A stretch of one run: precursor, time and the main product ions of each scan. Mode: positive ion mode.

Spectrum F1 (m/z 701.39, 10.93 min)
552.0306:9 559.0302:13 563.3176:6 585.1335:7 589.1340:9 611.3296:5 618.9604:7 621.3007:11 627.7657:6 638.3580:5 639.1262:26 647.2259:9 652.9984:9 654.2698:8 655.0086:11 656.3509:7 657.2182:36 658.1940:11 664.6708:6 665.2182:22 666.0389:25 669.0080:13 669.7661:11 671.4200:22 673.0630:8 683.1936:210 684.1223:45 685.3651:8 692.6431:6 701.3998:999

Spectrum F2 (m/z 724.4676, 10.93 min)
221.1753:54 264.8798:40 307.1655:42 309.1443:37 321.1708:27 353.0609:58 397.1509:40 441.1874:33 459.4550:26 484.9895:30 529.3351:29 566.7520:38 609.0903:24 622.3940:30 626.0514:26 635.0714:45 640.1621:43 651.0352:33 653.0206:24 657.9167:40 661.2609:40 662.1104:45 664.2151:37 671.1152:75 679.1696:999 680.3434:93 687.6289:28 688.2344:170 694.3406:46 697.8081:26 705.6335:76 706.2798:776 707.2214:171 710.6880:25 712.0323:31 715.3136:54

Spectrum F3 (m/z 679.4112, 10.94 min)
265.0937:42 303.0713:48 353.1797:35 375.3264:21 397.1495:48 399.3094:34 505.2686:24 516.8802:31 517.9490:21 529.0117:52 542.2632:38 573.5690:51 596.8430:30 597.3991:29 599.4103:31 603.3666:30 607.0799:28 614.6952:41 617.3582:106 625.2714:37 626.1462:41 631.3707:43 633.2953:39 634.2221:111 635.2887:233 636.2859:50 642.9553:130 644.3353:63 647.2313:44 648.7385:42 649.2780:69 651.1448:36 656.3441:38 661.0886:999 662.1063:108 670.2609:63

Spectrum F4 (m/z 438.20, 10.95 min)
242.2189:56 260.2547:88 340.2151:230 341.3695:22 376.2256:999 377.1545:120 394.1913:39 402.2339:28 419.2992:39 420.1870:126 421.2239:34

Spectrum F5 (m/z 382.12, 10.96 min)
144.9245:54 161.0970:23 163.0350:31 174.1621:27 177.0638:22 201.1649:168 202.0734:20 219.1487:155 220.1241:48 236.0656:155 254.2611:102 290.1693:30 300.1452:22 306.1405:26 320.1486:60 322.2447:67 329.0443:60 334.2848:25 335.2617:29 336.1649:117 336.9859:20 338.1570:93 346.1872:138 347.0616:53 350.4244:28 351.2288:21 352.2603:85 354.1858:29 358.1863:21 363.1266:44 364.0692:999 364.9186:107

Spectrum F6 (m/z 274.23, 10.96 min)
113.9610:467 114.8894:224 160.0175:52 161.0388:45 182.0115:107 183.1068:224 202.1278:24 214.1488:331 215.0898:999 225.2478:68 228.1474:84 230.2247:36 231.1691:38 238.2623:23 244.1068:56 246.1760:77 256.0303:429 257.0786:135 259.1263:20

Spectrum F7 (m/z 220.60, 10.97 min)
121.1068:30 123.1518:34 123.9753:30 131.0460:27 133.9466:21 135.0321:32 137.0000:46 138.0362:22 147.1417:44 148.9985:60 150.0631:57 150.9432:35 160.9603:169 162.1816:26 163.0874:31 164.0291:85 165.0312:39 174.1181:75 174.9791:226 176.0251:132 176.9999:112 177.9966:81 179.1030:117 179.9492:23 185.8630:22 187.9474:42 189.0984:78 190.1760:40 191.0949:51 192.1472:278 193.0519:128 200.7864:49 202.0437:999 203.0162:823 204.1077:118 205.0348:75

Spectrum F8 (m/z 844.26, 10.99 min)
539.7798:46 569.4528:65 574.1334:41 576.1561:55 640.2651:79 674.6750:49 675.9690:76 694.2691:67 707.5805:42 735.1673:40 736.7599:51 744.3304:65 746.4622:92 753.2858:39 764.4337:64 774.4473:51 781.7491:87 784.2332:80 790.3071:80 791.1072:55 796.0931:60 798.1440:101 799.2670:231 800.4653:81 803.7450:42 808.0320:203 809.1989:93 813.6713:114 814.2907:71 819.6591:68 822.1566:77 825.4687:359 826.3039:999 827.3683:71 835.3563:133 844.2506:72

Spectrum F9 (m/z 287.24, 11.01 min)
125.0022:163 141.9935:999 214.1378:106 241.1228:21 269.0463:87 270.0208:42

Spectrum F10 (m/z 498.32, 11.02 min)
161.0668:31 206.1369:40 207.2479:41 208.1125:312 227.1172:48 231.2631:33 237.2500:34 255.1834:41 258.2247:41 272.9697:38 332.1913:56 416.2466:28 418.0061:48 424.2057:162 425.3421:51 436.2112:55 438.2448:53 442.1487:38 443.3888:40 449.9546:43 452.1014:48 453.2782:45 454.2362:270 455.1126:96 457.2322:36 462.0839:151 463.1475:73 466.1642:61 467.9129:47 468.4913:33 469.2709:36 470.2915:28 471.0726:46 480.1596:999 481.2042:348 489.2698:62

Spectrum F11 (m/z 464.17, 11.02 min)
270.9803:31 289.1730:106 333.3989:30 336.1281:32 347.1959:43 364.1371:35 374.1404:31 376.2551:54 383.1286:72 384.2253:43 400.0748:69 401.1971:80 402.1489:65 403.3227:48 404.2399:112 405.4001:33 410.2726:61 414.2245:32 416.2484:68 417.0558:246 418.1743:124 419.2612:190 420.1943:155 421.1470:43 427.3369:85 428.2482:132 428.9667:106 432.2305:47 433.2992:91 434.1635:87 435.1969:38 441.9965:56 445.2859:654 446.1946:999 447.0819:246 454.8189:83

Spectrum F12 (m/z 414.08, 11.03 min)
186.0005:53 208.0414:69 226.1339:108 268.1175:764 286.1395:281 334.1209:26 336.0606:86 351.0432:39 352.0767:29 353.2211:35 354.1001:101 356.2133:20 365.1597:23 367.1208:24 368.0471:60 368.9544:58 370.2848:68 378.1835:80 378.9536:34 384.2934:66 386.1899:45 395.3300:230 396.0823:999 397.0519:93

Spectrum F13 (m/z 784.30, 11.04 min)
386.1633:55 446.3014:43 539.7642:38 585.9310:70 597.0388:43 621.6838:38 623.9891:38 627.2501:40 676.3455:38 685.8983:62 702.3199:39 703.3893:55 704.3655:52 712.4545:40 716.9234:42 722.2995:128 724.2784:55 731.2336:59 736.2484:68 737.3541:38 738.0605:40 739.7001:106 740.2838:293 741.1975:56 747.7403:79 748.4040:216 749.0540:67 752.1088:63 754.2957:224 763.8569:45 765.4988:285 766.1550:999 767.3471:52 771.6668:43 774.6832:35 775.3186:72

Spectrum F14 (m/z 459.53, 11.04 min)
255.3022:27 288.2535:32 315.2811:25 319.3311:39 342.1002:29 345.9953:37 357.1539:46 364.0114:26 379.3013:33 380.3462:27 381.0438:33 384.2453:38 386.1185:36 395.0761:50 396.2112:25 397.2084:61 397.9441:52 399.2518:38 399.9461:62 405.2195:29 406.2434:53 411.1263:67 413.1360:105 414.2539:176 415.1898:170 416.2967:136 417.3032:33 423.1230:222 424.1679:112 429.0553:160 430.2842:106 431.2495:42 441.0948:999 442.1691:759 443.0505:28 449.7296:27

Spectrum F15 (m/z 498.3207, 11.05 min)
207.1139:46 208.2248:67 209.2587:65 229.2549:31 259.1896:28 265.1310:26 274.0306:35 383.0858:26 401.2227:30 408.3057:30 417.3255:28 419.1210:65 421.3104:29 425.1371:56 433.1931:47 436.1944:37 437.2276:95 438.4407:29 440.2424:28 445.2734:41 450.9963:48 453.0816:143 454.1384:51 455.1178:248 456.3336:30 463.0412:168 463.9061:36 468.2053:77 468.8890:51 469.5294:27 470.3373:27 471.2690:37 481.0858:999 482.2408:345 490.1930:89 490.8957:60

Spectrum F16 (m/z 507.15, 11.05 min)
194.1827:23 327.1702:22 347.1045:20 375.3222:21 379.3833:51 399.1578:25 408.8728:20 417.1594:22 422.8904:28 425.1156:21 427.1197:32 433.0960:48 444.2690:37 445.3457:91 446.2511:22 447.1440:53 459.1366:58 459.6794:22 460.3685:34 461.2818:140 462.4300:64 463.2045:119 468.4614:28 470.3374:33 471.1438:171 471.9512:38 476.2632:47 477.2479:62 479.1692:35 488.2211:202 489.1222:999 490.2613:125 491.1985:27 497.5716:44 498.4452:58

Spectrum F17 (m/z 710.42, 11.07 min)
235.1307:26 278.9805:26 367.2728:29 383.1967:31 441.1501:27 455.1065:25 522.3018:25 534.1630:25 573.9303:25 604.9916:21 611.8387:21 618.1560:28 630.2275:35 638.2921:27 639.5383:34 646.8412:21 649.5560:49 652.2869:27 653.2994:22 656.4369:23 662.1493:35 666.2843:66 667.2309:56 670.4955:26 674.2517:122 675.0523:122 678.2508:38 680.2364:112 688.9282:33 692.0202:661 693.1428:999 693.7128:27 698.4411:25 700.9380:38

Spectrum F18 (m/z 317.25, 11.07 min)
114.9625:46 115.8995:176 128.0362:68 130.0150:68 141.0625:26 156.0090:56 158.0386:999 160.0605:91 225.1425:53 243.1617:21 251.0985:111 257.1251:462 258.1716:133 271.0785:42 273.1236:32 275.1743:23 281.1686:26 283.1853:33 287.1845:545 299.1258:455 300.2342:111

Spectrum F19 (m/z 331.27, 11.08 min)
111.9267:46 114.0478:35 146.1450:62 154.9630:25 158.2022:30 169.0852:71 185.9750:27 199.0988:22 225.1016:31 231.2784:23 239.2012:95 240.1851:25 243.1987:34 249.1300:21 251.1171:379 257.1797:999 258.1481:111 259.2356:22 267.0962:23 268.1018:49 269.1792:28 271.0426:44 275.1620:347 283.1009:234 285.1182:66 286.1025:48 287.1263:80 289.1512:24 295.0072:36 299.1307:39 300.1603:87 301.1919:106 303.1318:47 313.1349:615 314.1554:246 322.3780:39

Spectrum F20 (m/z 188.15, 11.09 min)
83.9690:30 110.0130:24 110.9744:31 111.9642:26 125.9764:288 128.1460:148 128.9254:27 142.1323:183 146.0849:103 156.0277:90 157.1297:21 158.1214:24 160.0264:259 170.0362:999 171.1016:582 173.0303:68

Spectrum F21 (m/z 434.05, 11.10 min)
288.1819:125 306.3376:28 369.0729:23 370.1890:28 371.2189:48 372.2069:34 373.2075:41 374.2715:31 375.2965:21 387.2574:28 388.1160:62 389.1973:61 390.1609:73 397.1302:44 398.1342:66 399.2330:21 402.0503:31 403.0391:43 404.2404:70 415.2139:306 416.0615:999 416.9839:70

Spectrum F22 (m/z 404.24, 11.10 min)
192.2306:39 202.1035:51 220.1951:82 236.1960:61 262.1902:37 264.1693:240 265.2148:23 268.0489:29 290.2401:33 306.0946:24 312.3275:32 316.3783:25 317.1530:22 318.0867:54 324.3096:43 326.1740:22 330.3201:26 340.1217:45 342.3164:70 344.1548:38 345.1951:36 356.1707:21 358.1601:222 359.2129:114 360.1764:270 361.0987:39 368.1732:108 368.9172:30 371.9445:32 374.1613:87 375.2333:29 376.1995:89 386.1697:999 387.1663:208 394.9906:24

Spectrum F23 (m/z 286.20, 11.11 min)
124.9533:23 143.8332:28 157.1321:25 186.7950:20 191.2043:20 202.1866:45 212.1463:24 214.0655:47 216.2137:22 224.7917:22 226.0928:79 227.0577:378 229.1104:27 231.8998:34 238.2336:20 238.9961:26 240.0849:159 241.0468:111 241.9778:96 243.0597:95 244.0977:61 250.1241:54 251.0360:40 254.0883:54 255.9628:136 257.2389:58 258.0122:77 268.1080:999 269.0254:304 271.1734:58

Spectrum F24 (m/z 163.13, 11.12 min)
101.0127:60 106.9356:999 120.9261:101 132.9380:532 134.9669:132 145.0147:78

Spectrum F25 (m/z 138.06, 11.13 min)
68.9124:37 69.9857:75 94.9195:60 95.9583:999 96.9143:362 107.8812:37 110.0526:196 120.0780:737

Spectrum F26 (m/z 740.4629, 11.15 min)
265.0874:26 353.1863:21 397.2823:38 398.0473:34 399.2940:43 485.1754:30 530.0765:23 608.3629:21 609.8154:23 617.2347:27 626.1352:34 635.2356:26 636.4007:34 643.4336:21 675.1027:27 676.7175:25 680.2418:29 687.1994:23 693.1675:20 695.2953:62 697.1223:104 705.2804:117 708.3687:22 709.1739:25 711.1792:37 723.1059:999 723.6285:144 724.2203:862 731.9097:29

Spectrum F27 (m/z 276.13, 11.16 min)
134.0783:23 165.0867:51 174.1004:54 176.1376:67 186.0136:22 188.2238:57 190.1996:33 192.0166:28 202.1088:39 204.1833:54 206.0887:43 207.2199:28 212.0946:27 213.0015:22 216.1057:78 217.1073:32 218.0845:45 220.1011:52 229.2870:26 230.1326:227 231.0353:32 232.1140:124 233.0447:47 234.0505:53 234.9303:37 240.1140:78 244.2935:53 245.1722:32 246.2497:99 247.0611:111 248.2164:61 257.1445:86 258.1093:999 259.1096:101 261.1446:61 262.1805:69

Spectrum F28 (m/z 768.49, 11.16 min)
397.0257:31 399.1927:21 456.2555:25 538.0646:22 543.0205:32 563.8781:22 635.2745:28 640.2309:34 642.0750:21 668.1970:46 683.1666:22 688.0623:88 689.1467:25 690.5496:21 702.7618:22 706.0521:33 707.9031:33 714.2012:78 718.8666:52 720.9669:26 721.4835:28 722.1927:21 723.1508:480 723.9642:61 724.5640:42 725.4134:21 732.1619:237 733.1874:80 736.5558:79 738.0422:96 738.7456:76 740.4473:28 750.1743:999 751.0010:174 752.7520:34 758.9693:44

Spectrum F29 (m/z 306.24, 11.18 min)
124.0968:22 152.0965:21 166.0852:999 260.1024:38 262.2322:45 288.0682:211 289.1539:40 306.2440:293

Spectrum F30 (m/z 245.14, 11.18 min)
124.9515:118 143.0377:30 153.0506:27 171.0582:999 185.1018:22 188.9212:26 199.0462:192 201.0780:25 202.1841:23 202.9511:41 215.0314:35 217.0559:101 227.0140:330 228.0055:38

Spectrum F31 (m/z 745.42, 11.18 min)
484.5166:7 569.2813:11 594.2438:10 600.2473:9 612.2905:7 628.4642:7 636.4822:8 647.2687:7 654.7867:8 657.2887:18 663.2049:7 665.2029:26 679.1729:11 683.0538:17 685.3073:7 691.4421:13 694.8716:8 697.1583:15 699.0397:16 700.2103:9 701.3406:76 702.4641:13 709.1811:34 710.1272:20 713.2007:20 715.2692:24 716.2729:11 716.9437:7 720.4461:7 726.2841:12 727.1190:283 728.1673:49 729.4849:8 733.0071:11 735.6436:22 745.4194:999

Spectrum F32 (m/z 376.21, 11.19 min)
206.0753:225 234.1547:26 302.1778:76 314.1779:31 316.2038:43 330.2141:60 331.2339:28 332.2397:325 333.1401:39 340.1753:117 341.0869:36 346.2077:21 357.2834:58 358.2111:999 359.1273:174 366.7120:31

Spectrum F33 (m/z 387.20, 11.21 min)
272.2297:44 280.1421:49 290.2065:27 308.1555:627 326.1225:931 333.2037:39 341.2756:41 343.2867:26 351.1966:225 359.1751:41 369.1918:999 370.2160:26

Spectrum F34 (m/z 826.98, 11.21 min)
364.3785:45 397.9529:34 424.1646:60 464.3440:32 551.1119:33 559.8954:44 566.1478:32 631.3257:32 706.3599:51 715.4775:33 743.8824:34 747.1210:54 762.5646:52 764.3907:148 765.3409:98 767.0649:37 772.2518:50 776.1910:36 778.5370:34 781.1306:100 782.3229:283 783.3098:150 785.5358:42 786.7181:51 787.7487:35 789.5709:34 790.1492:276 790.7233:94 791.3448:154 795.0013:61 796.3524:157 797.2291:49 799.6450:33 808.2423:999 809.1940:630 811.1028:123

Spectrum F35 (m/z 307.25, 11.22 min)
124.0339:25 166.0853:999 167.0750:204 288.3026:26 289.1100:90

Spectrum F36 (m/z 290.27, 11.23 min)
82.9460:31 94.9185:35 97.1361:72 175.2011:23 176.0177:34 183.0662:33 183.8553:22 188.2179:37 192.0611:22 213.9513:24 216.1282:55 217.1374:29 220.9978:27 227.1033:26 228.1625:31 229.0748:34 230.1306:58 232.2942:23 233.1228:42 244.0949:149 245.1268:95 246.0251:112 247.1968:47 248.0909:63 254.1500:51 255.0184:41 260.0863:27 262.1278:127 272.1092:999 272.9794:205

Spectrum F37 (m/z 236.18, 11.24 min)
111.8433:146 113.0890:86 163.1021:23 166.0480:820 167.1135:387 168.0386:999 180.0157:101 190.1349:48 191.0454:82 194.0229:84 204.1077:29 208.0646:488 218.0377:301 219.0303:171

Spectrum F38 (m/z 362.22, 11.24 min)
132.9840:45 155.0077:35 177.0943:110 178.2289:32 199.0632:89 205.1388:41 221.0022:166 243.1327:105 262.2505:33 264.1101:35 265.0413:50 276.2269:34 281.2373:40 288.2043:27 298.2444:57 299.1158:44 300.3748:37 301.1294:50 302.1655:38 314.2139:31 315.0216:38 316.1783:174 317.0107:84 318.1703:216 319.1130:98 320.2233:61 326.1521:135 327.1162:86 330.2766:38 331.3927:48 332.1994:52 334.1771:32 340.1139:31 343.2934:164 344.1384:999 345.1514:263

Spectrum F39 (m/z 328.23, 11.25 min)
200.1300:62 214.1055:184 215.1740:999 216.0537:68 254.1939:29 264.2142:21 268.2173:34 269.2079:23 282.0385:61 283.0611:37 284.1042:58 285.2654:26 286.1589:20 292.1779:29 298.1900:38 300.2994:26 310.0954:510 311.1430:112

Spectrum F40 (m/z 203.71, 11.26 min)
84.0151:30 110.9503:33 120.9502:26 124.9370:26 125.9461:439 129.0749:24 130.0759:28 131.1307:45 138.1035:36 139.1135:31 143.1619:57 144.0516:105 146.0779:68 147.1228:75 148.0469:55 151.0907:24 157.1285:126 158.0864:99 159.1767:65 160.0728:134 160.9834:150 161.9900:165 163.0589:26 167.0592:38 168.0789:267 172.0999:55 173.0406:50 174.0278:28 175.0139:322 176.1163:237 184.9961:531 185.9558:999 187.1063:46 187.9520:68 189.1282:57 191.8737:28

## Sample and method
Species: Ircinia campana
Instrument: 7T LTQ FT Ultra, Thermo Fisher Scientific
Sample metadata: setting: near-shore hard bottom reef; method: reverse phase LC, positive ESI, FT-ICR; treatment: inhalant reef water; material: seawater dissolved organic matter extract
Data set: MetaboLights MTBLS281 - GNPS Sponge exhalent seawater contains a unique chemical profile of dissolved organic matter
Accession: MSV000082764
